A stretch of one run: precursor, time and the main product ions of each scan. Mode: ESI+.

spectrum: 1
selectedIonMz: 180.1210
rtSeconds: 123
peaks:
176.927 0.360
163.152 0.432
163.098 1.000
163.038 0.400
162.999 0.640
162.003 0.296
146.092 0.576
145.087 0.440
145.008 0.408
143.997 0.600
139.975 0.416
106.955 0.248
105.033 0.624
//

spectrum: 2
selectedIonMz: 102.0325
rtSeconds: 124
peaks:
98.029 0.759
88.023 0.919
79.021 1.000
//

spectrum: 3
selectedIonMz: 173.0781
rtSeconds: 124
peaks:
173.077 1.000
171.006 0.246
166.046 0.302
156.097 0.161
155.105 0.196
143.994 0.136
131.951 0.271
131.928 0.191
130.961 0.191
114.091 0.256
113.943 0.322
94.948 0.256
90.903 0.211
//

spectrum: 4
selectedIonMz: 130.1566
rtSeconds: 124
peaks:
130.158 1.000
120.045 0.302
112.967 0.050
111.021 0.256
110.020 0.271
107.021 0.337
106.032 0.286
83.091 0.322
81.936 0.116
//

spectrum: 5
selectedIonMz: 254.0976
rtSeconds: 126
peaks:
239.147 0.373
237.217 0.134
237.156 0.313
237.085 0.164
218.100 0.455
213.125 0.336
209.093 0.410
208.095 0.328
193.164 0.104
193.054 0.410
186.110 0.440
183.061 0.336
175.104 0.142
174.099 0.328
173.113 0.328
172.096 0.806
165.051 0.209
145.087 0.358
137.099 0.134
137.080 0.157
136.957 0.388
136.098 0.231
136.072 1.000
112.983 0.134
82.952 0.299
81.044 0.448
//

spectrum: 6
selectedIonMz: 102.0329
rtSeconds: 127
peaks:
100.031 1.000
97.034 0.985
88.021 0.791
84.957 0.925
79.018 1.000
//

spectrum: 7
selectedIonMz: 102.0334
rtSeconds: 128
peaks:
97.028 0.463
88.022 1.000
84.078 0.455
79.016 0.512
//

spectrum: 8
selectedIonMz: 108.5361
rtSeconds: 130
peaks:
105.015 1.000
99.010 0.937
88.970 0.304
87.003 0.810
85.091 0.671
//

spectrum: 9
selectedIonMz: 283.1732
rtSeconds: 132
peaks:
283.170 1.000
268.057 0.270
267.150 0.227
265.240 0.254
265.142 0.243
253.168 0.232
249.135 0.281
226.259 0.249
223.094 0.276
200.125 0.211
197.116 0.260
196.121 0.319
192.052 0.265
188.111 0.276
180.100 0.222
177.994 0.211
177.109 0.346
139.054 0.270
134.089 0.238
133.108 0.362
133.083 0.676
121.099 0.227
115.074 0.286
114.091 0.276
107.074 0.427
99.042 0.324
97.106 0.319
89.060 0.438
//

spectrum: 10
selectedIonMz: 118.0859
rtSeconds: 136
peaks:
118.084 1.000
113.962 0.429
82.941 0.329
//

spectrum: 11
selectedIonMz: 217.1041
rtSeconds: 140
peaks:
217.102 1.000
206.063 0.321
199.094 0.171
194.942 0.212
191.007 0.228
181.126 0.295
181.086 0.212
172.105 0.228
161.076 0.238
155.021 0.233
125.055 0.290
125.022 0.212
91.056 0.285
//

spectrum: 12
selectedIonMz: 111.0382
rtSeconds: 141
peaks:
106.969 0.197
100.007 0.161
99.012 1.000
98.854 0.146
97.030 0.985
96.028 0.153
96.008 0.518
91.117 0.358
87.003 0.474
79.023 0.540
//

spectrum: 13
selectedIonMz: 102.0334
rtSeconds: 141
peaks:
99.529 1.000
90.524 0.569
88.023 0.651
79.521 0.532
79.018 0.706
//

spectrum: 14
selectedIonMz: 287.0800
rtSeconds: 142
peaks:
287.080 1.000
285.278 0.498
285.128 0.157
283.995 0.247
259.060 0.268
253.222 0.311
253.098 0.226
249.016 0.192
245.073 0.204
242.175 0.264
240.033 0.157
232.037 0.234
228.057 0.226
226.068 0.145
223.127 0.174
208.134 0.217
196.090 0.294
178.071 0.247
177.067 0.702
161.093 0.238
148.088 0.179
148.071 0.281
135.021 0.153
129.102 0.289
123.082 0.255
99.075 0.162
97.003 0.289
85.096 0.238
//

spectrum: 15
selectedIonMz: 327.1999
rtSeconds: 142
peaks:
325.264 0.175
325.128 0.237
325.103 0.204
320.691 0.223
311.169 0.318
309.145 0.185
307.124 0.284
290.111 0.175
286.311 0.237
283.178 0.256
280.025 0.161
240.162 0.251
239.152 0.265
233.059 0.289
221.131 0.251
215.147 0.175
213.163 0.256
200.921 0.166
184.843 0.166
183.165 0.166
177.117 0.313
173.058 0.185
153.125 0.246
134.085 0.199
133.086 1.000
123.076 0.242
101.058 0.289
89.057 0.199
//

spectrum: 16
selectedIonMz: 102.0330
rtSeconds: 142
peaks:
97.027 0.774
88.024 0.962
84.959 0.376
79.017 1.000
//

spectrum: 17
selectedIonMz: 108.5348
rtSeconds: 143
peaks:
106.036 0.242
98.640 0.076
98.511 1.000
//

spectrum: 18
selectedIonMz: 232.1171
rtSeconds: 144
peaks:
232.114 0.533
215.970 0.164
215.903 0.246
213.215 0.154
210.948 0.267
196.920 0.308
190.101 0.272
188.051 0.282
174.048 0.087
173.100 0.492
172.095 1.000
172.050 0.415
170.110 0.267
168.137 0.282
167.955 0.236
167.072 0.215
136.954 0.215
129.098 0.236
116.068 0.318
115.051 0.328
112.089 0.251
87.042 0.210
//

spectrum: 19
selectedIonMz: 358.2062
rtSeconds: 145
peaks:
350.123 0.177
341.182 1.000
331.218 0.162
324.082 0.169
316.387 0.173
314.231 0.173
313.188 0.291
306.171 0.239
301.027 0.169
279.859 0.213
253.133 0.188
251.119 0.191
247.122 0.165
247.081 0.261
247.050 0.165
235.114 0.404
229.118 0.169
223.193 0.228
207.126 0.206
191.087 0.165
184.797 0.165
175.101 0.169
134.087 0.169
133.081 0.283
130.087 0.235
112.074 0.246
103.041 0.221
86.099 0.254
//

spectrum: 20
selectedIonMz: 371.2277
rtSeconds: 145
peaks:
371.231 0.577
327.200 0.285
325.881 0.380
315.013 0.358
308.192 0.365
285.055 0.263
283.175 0.328
262.708 0.606
262.070 0.380
221.060 0.365
216.125 0.328
192.099 0.292
188.821 0.372
183.098 0.365
181.057 0.321
177.113 0.423
162.115 0.467
142.087 0.599
140.087 0.321
140.067 0.547
138.834 0.453
135.109 0.343
134.090 0.401
133.104 0.431
133.085 1.000
116.068 0.453
107.029 0.270
89.056 0.913
//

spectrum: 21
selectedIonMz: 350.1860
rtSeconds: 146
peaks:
350.187 0.989
338.969 1.000
335.242 0.859
331.265 0.671
331.171 0.859
328.049 0.471
327.214 0.859
317.138 0.459
303.907 0.682
285.014 0.800
281.008 0.671
231.753 0.588
230.915 0.541
211.093 0.483
156.082 0.129
140.066 0.506
138.088 0.353
120.079 0.471
//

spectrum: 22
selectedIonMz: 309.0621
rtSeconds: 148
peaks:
309.064 1.000
307.215 0.202
307.188 0.182
307.121 0.124
295.725 0.070
291.166 0.209
287.096 0.101
267.098 0.151
255.158 0.155
251.895 0.229
251.079 0.209
249.289 0.081
249.104 0.136
247.976 0.213
244.029 0.186
243.988 0.174
239.085 0.198
232.910 0.167
215.115 0.171
209.151 0.256
201.068 0.174
173.050 0.256
115.038 0.260
101.096 0.213
101.068 0.062
//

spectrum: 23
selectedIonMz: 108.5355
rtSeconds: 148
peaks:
104.064 0.316
98.014 0.803
96.008 0.842
90.948 0.724
87.003 1.000
//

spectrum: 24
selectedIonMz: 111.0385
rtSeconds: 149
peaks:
111.039 0.491
100.032 0.509
100.008 0.640
99.013 0.597
97.030 0.474
96.011 0.597
91.024 0.491
88.021 0.886
87.001 1.000
//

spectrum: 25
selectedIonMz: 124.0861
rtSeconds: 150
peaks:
124.087 0.608
114.083 0.336
113.032 0.503
106.006 0.336
101.032 0.846
100.029 0.315
95.080 0.315
91.026 1.000
79.018 0.531
78.995 0.385
//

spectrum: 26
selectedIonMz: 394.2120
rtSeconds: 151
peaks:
394.212 1.000
392.280 0.129
391.115 0.194
378.376 0.086
377.225 0.240
376.106 0.154
375.174 0.151
374.966 0.158
373.151 0.161
359.149 0.143
335.002 0.125
332.007 0.143
331.218 0.183
308.017 0.133
290.149 0.222
281.148 0.140
281.111 0.133
276.018 0.172
270.713 0.161
249.126 0.129
238.916 0.165
232.101 0.129
225.056 0.165
213.962 0.219
156.072 0.211
137.083 0.197
85.047 0.226
//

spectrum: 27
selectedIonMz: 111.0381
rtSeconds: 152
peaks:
111.040 0.803
108.954 0.579
99.014 0.803
97.038 0.329
96.013 0.960
87.007 1.000
79.020 0.934
//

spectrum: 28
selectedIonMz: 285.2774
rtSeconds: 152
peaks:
285.274 1.000
283.145 0.357
278.136 0.277
267.179 0.303
267.140 0.402
265.136 0.428
260.967 0.402
251.195 0.339
243.051 0.357
236.996 0.482
234.896 0.098
228.144 0.491
227.166 0.696
219.272 0.259
213.111 0.214
191.164 0.544
185.980 0.518
178.164 0.375
172.003 0.447
167.072 0.366
164.918 0.491
113.095 0.420
111.018 0.375
98.035 0.080
97.097 0.428
//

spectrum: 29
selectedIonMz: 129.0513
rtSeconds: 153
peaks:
129.050 0.540
110.018 1.000
99.028 0.238
//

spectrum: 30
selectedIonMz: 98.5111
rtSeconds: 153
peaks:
98.511 1.000
96.512 0.339
90.522 0.627
79.020 0.687
//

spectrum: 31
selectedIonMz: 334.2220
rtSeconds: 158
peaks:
334.224 1.000
319.177 0.310
315.851 0.419
310.917 0.138
309.076 0.339
297.290 0.316
281.128 0.328
273.133 0.190
270.171 0.167
270.122 0.281
262.979 0.167
261.186 0.408
247.007 0.144
242.150 0.276
235.966 0.201
216.127 0.569
215.162 0.149
215.127 0.937
202.127 0.305
195.131 0.224
192.044 0.368
173.132 0.339
160.134 0.408
139.040 0.425
129.055 0.305
123.049 0.264
121.044 0.483
98.980 0.345
//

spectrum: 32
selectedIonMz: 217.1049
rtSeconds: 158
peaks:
217.108 1.000
214.917 0.173
207.985 0.368
196.043 0.391
193.967 0.406
183.096 0.346
181.111 0.466
180.918 0.113
170.116 0.436
168.824 0.368
162.122 0.421
158.095 0.203
158.075 0.391
155.122 0.406
153.057 0.556
151.042 0.526
139.073 0.308
134.014 0.286
131.928 0.459
129.051 0.496
120.079 0.466
115.072 0.323
106.089 0.398
93.067 0.428
87.059 0.428
81.036 0.398
//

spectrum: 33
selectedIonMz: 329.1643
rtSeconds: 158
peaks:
329.169 0.348
327.207 0.180
327.174 0.268
312.162 0.160
310.160 0.116
300.069 0.252
289.100 0.184
276.022 0.176
273.067 0.168
271.879 0.104
269.137 1.000
266.157 0.196
257.115 0.196
245.120 0.164
233.083 0.148
225.092 0.136
215.063 0.184
201.122 0.140
197.122 0.160
187.115 0.224
187.074 0.124
184.797 0.196
183.090 0.200
182.907 0.256
150.071 0.148
149.057 0.164
112.075 0.196
80.059 0.320
//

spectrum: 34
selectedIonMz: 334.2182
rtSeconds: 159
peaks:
334.221 0.362
332.170 0.097
319.283 0.123
316.186 0.110
294.080 0.120
281.112 0.114
272.152 0.108
265.247 0.099
263.995 0.125
262.830 0.099
252.950 0.093
250.940 0.150
248.948 0.110
215.168 0.167
215.127 1.000
183.110 0.120
181.049 0.140
175.065 0.184
161.132 0.127
160.148 0.152
160.131 0.190
155.125 0.116
147.075 0.129
129.069 0.089
125.095 0.102
121.103 0.114
109.056 0.150
97.101 0.104
//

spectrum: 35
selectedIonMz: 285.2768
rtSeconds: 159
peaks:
285.275 1.000
269.133 0.274
268.201 0.555
267.179 0.316
267.167 0.325
267.134 0.367
251.164 0.171
250.172 0.487
249.104 0.308
243.234 0.445
233.211 0.521
225.104 0.427
224.127 0.564
209.119 0.299
181.863 0.376
179.017 0.461
177.054 0.333
159.137 0.470
125.058 0.077
117.094 0.521
111.113 0.171
103.074 0.342
//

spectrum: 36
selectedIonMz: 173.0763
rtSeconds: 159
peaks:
173.079 1.000
154.979 0.348
154.124 0.800
154.052 0.391
142.966 0.400
136.114 0.356
133.072 0.565
131.971 0.348
131.000 0.391
119.083 0.513
114.089 0.487
109.101 0.826
95.084 0.513
//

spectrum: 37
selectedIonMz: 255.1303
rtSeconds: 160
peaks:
249.035 0.189
243.176 0.093
237.107 0.260
221.116 0.123
219.169 0.291
215.176 0.132
201.190 0.247
197.985 0.278
197.116 0.101
195.801 0.053
195.099 1.000
194.008 0.150
191.882 0.084
191.180 0.101
177.128 0.185
172.095 0.432
166.005 0.185
145.120 0.247
135.845 0.128
135.114 0.234
133.083 0.269
120.060 0.242
87.046 0.225
85.100 0.181
//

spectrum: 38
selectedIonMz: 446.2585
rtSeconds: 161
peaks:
446.258 1.000
430.238 0.345
428.240 0.353
315.173 0.360
284.176 0.353
284.143 0.331
280.166 0.403
278.080 0.338
275.128 0.547
271.126 0.374
265.159 0.374
237.144 0.338
227.994 0.403
212.091 0.381
207.126 0.388
181.089 0.345
177.115 0.425
177.070 0.468
175.115 0.439
147.063 0.403
145.084 0.345
132.101 0.338
126.102 0.525
121.084 0.338
114.057 0.425
103.039 0.561
101.058 0.338
89.059 0.410
//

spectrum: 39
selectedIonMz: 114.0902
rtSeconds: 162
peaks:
114.089 1.000
102.857 0.053
102.020 0.213
//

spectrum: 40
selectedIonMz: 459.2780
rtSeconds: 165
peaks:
459.275 1.000
457.210 0.155
434.164 0.161
403.103 0.250
401.109 0.196
400.178 0.203
380.212 0.158
361.032 0.168
345.186 0.152
309.184 0.244
303.121 0.184
295.104 0.187
283.105 0.177
265.158 0.301
257.139 0.218
247.050 0.161
239.147 0.149
232.007 0.184
229.016 0.158
213.041 0.152
177.110 0.658
175.097 0.215
133.087 0.595
131.075 0.177
131.043 0.193
89.060 0.307
87.042 0.190
86.093 0.206
//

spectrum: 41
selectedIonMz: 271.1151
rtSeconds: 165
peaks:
267.176 0.405
265.033 0.420
249.067 0.603
249.026 0.328
248.026 0.641
247.026 1.000
243.058 0.496
232.050 0.252
231.139 0.595
231.069 0.328
229.010 0.313
228.102 0.328
227.128 0.412
220.109 0.603
211.139 0.298
211.002 0.351
206.109 0.374
194.000 0.336
181.180 0.290
178.092 0.336
175.225 0.336
170.092 0.496
158.994 0.397
154.981 0.557
134.108 0.527
106.145 0.374
99.046 0.618
95.043 0.366
//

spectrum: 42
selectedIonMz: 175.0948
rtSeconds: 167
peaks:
163.040 0.446
160.111 0.396
158.088 0.676
158.000 0.281
157.085 1.000
146.965 0.540
143.061 0.611
116.974 0.331
111.080 0.338
83.083 0.640
//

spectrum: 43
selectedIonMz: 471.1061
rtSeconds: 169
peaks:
471.106 1.000
454.215 0.177
453.411 0.146
451.246 0.149
444.527 0.171
434.268 0.195
432.770 0.156
394.985 0.180
371.126 0.152
342.076 0.204
296.049 0.146
295.114 0.134
295.087 0.156
295.042 0.180
269.123 0.210
268.155 0.162
267.155 0.159
254.101 0.149
253.133 0.223
233.041 0.143
227.125 0.168
217.059 0.479
212.085 0.137
209.165 0.180
208.063 0.143
155.068 0.149
116.073 0.177
103.038 0.146
//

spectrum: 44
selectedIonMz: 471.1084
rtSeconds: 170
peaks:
471.107 1.000
469.273 0.112
465.242 0.091
454.345 0.162
453.208 0.086
452.133 0.084
451.373 0.134
445.106 0.091
428.142 0.089
405.213 0.091
397.903 0.112
397.717 0.117
392.107 0.123
381.166 0.115
351.147 0.089
343.136 0.084
339.061 0.102
283.145 0.082
268.165 0.104
267.153 0.192
265.137 0.125
254.147 0.078
221.033 0.099
213.085 0.089
209.082 0.101
198.097 0.112
177.068 0.121
140.078 0.082
//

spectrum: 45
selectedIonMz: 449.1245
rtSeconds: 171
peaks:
449.127 0.725
425.227 0.281
418.937 0.381
388.067 0.300
381.123 0.275
369.088 0.262
340.182 0.331
303.132 0.262
298.034 0.281
289.168 0.269
282.046 0.344
256.138 0.369
255.108 0.387
255.041 0.369
239.138 0.275
237.122 0.294
201.116 0.306
190.077 0.369
189.070 0.331
177.067 1.000
173.150 0.325
173.124 0.281
173.082 0.413
167.026 0.294
139.050 0.331
133.060 0.281
118.116 0.369
101.054 0.256
//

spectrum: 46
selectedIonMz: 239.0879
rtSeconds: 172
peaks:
239.089 1.000
237.000 0.102
211.090 0.181
208.163 0.170
204.176 0.257
203.095 0.155
200.077 0.042
197.904 0.189
196.918 0.143
193.137 0.260
181.084 0.185
180.141 0.272
171.053 0.283
157.988 0.125
149.133 0.245
149.055 0.143
145.060 0.136
139.075 0.060
135.081 0.185
121.088 0.193
120.080 0.162
101.062 0.241
85.099 0.257
79.020 0.121
//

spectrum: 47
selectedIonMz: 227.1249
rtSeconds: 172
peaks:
215.010 0.098
211.148 0.243
209.152 1.000
200.018 0.306
194.083 0.584
193.010 0.266
191.932 0.214
190.137 0.318
189.042 0.260
185.021 0.260
180.026 0.127
173.129 0.266
173.074 0.202
167.945 0.179
165.049 0.312
161.968 0.295
151.108 0.069
127.114 0.451
127.080 0.150
123.080 0.231
107.085 0.341
85.062 0.202
//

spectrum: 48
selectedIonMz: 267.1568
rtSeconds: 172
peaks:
267.156 1.000
252.985 0.098
251.186 0.074
250.113 0.083
249.249 0.098
249.108 0.089
245.052 0.121
227.910 0.103
222.016 0.121
220.180 0.080
209.117 0.123
207.026 0.078
193.118 0.116
189.092 0.105
188.092 0.116
186.072 0.130
173.150 0.071
172.092 0.147
169.114 0.089
135.042 0.078
132.088 0.085
124.995 0.174
117.090 0.127
112.986 0.118
109.065 0.109
97.099 0.085
95.084 0.105
87.042 0.114
//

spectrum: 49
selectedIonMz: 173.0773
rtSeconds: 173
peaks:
173.080 1.000
150.013 0.661
137.094 0.477
133.044 0.578
130.085 0.413
128.138 0.422
84.087 0.367
//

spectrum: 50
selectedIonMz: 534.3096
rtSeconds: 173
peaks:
532.329 0.341
532.256 0.473
523.309 0.318
519.283 0.388
518.285 0.349
517.284 0.636
496.158 0.411
442.890 0.550
416.881 0.496
411.072 0.403
372.990 0.512
364.922 0.457
353.225 0.388
351.203 0.388
314.830 0.341
305.017 0.434
295.172 0.380
295.138 0.488
269.084 0.411
267.157 0.395
265.166 0.520
265.075 0.349
251.151 0.419
207.123 0.364
180.077 0.426
139.120 0.442
133.088 1.000
103.037 0.426
//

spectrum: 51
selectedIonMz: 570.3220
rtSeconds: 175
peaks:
570.320 1.000
501.249 0.206
499.244 0.194
471.174 0.226
466.903 0.214
411.209 0.218
406.229 0.167
389.948 0.202
339.756 0.210
326.125 0.186
323.142 0.234
321.172 0.175
307.174 0.175
292.103 0.167
291.145 0.226
279.132 0.175
277.142 0.167
276.160 0.286
271.106 0.210
268.119 0.226
267.121 0.175
253.083 0.167
250.119 0.198
249.124 0.393
211.102 0.254
205.043 0.377
193.084 0.305
181.070 0.286
//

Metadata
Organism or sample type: Homo sapiens
MS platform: maXis
Material: skin swab, Arm
Time: week 0
Clinical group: healthy
Method: C18 positive ESI, maXis Q-TOF
Treatment: personal products before study
Dataset: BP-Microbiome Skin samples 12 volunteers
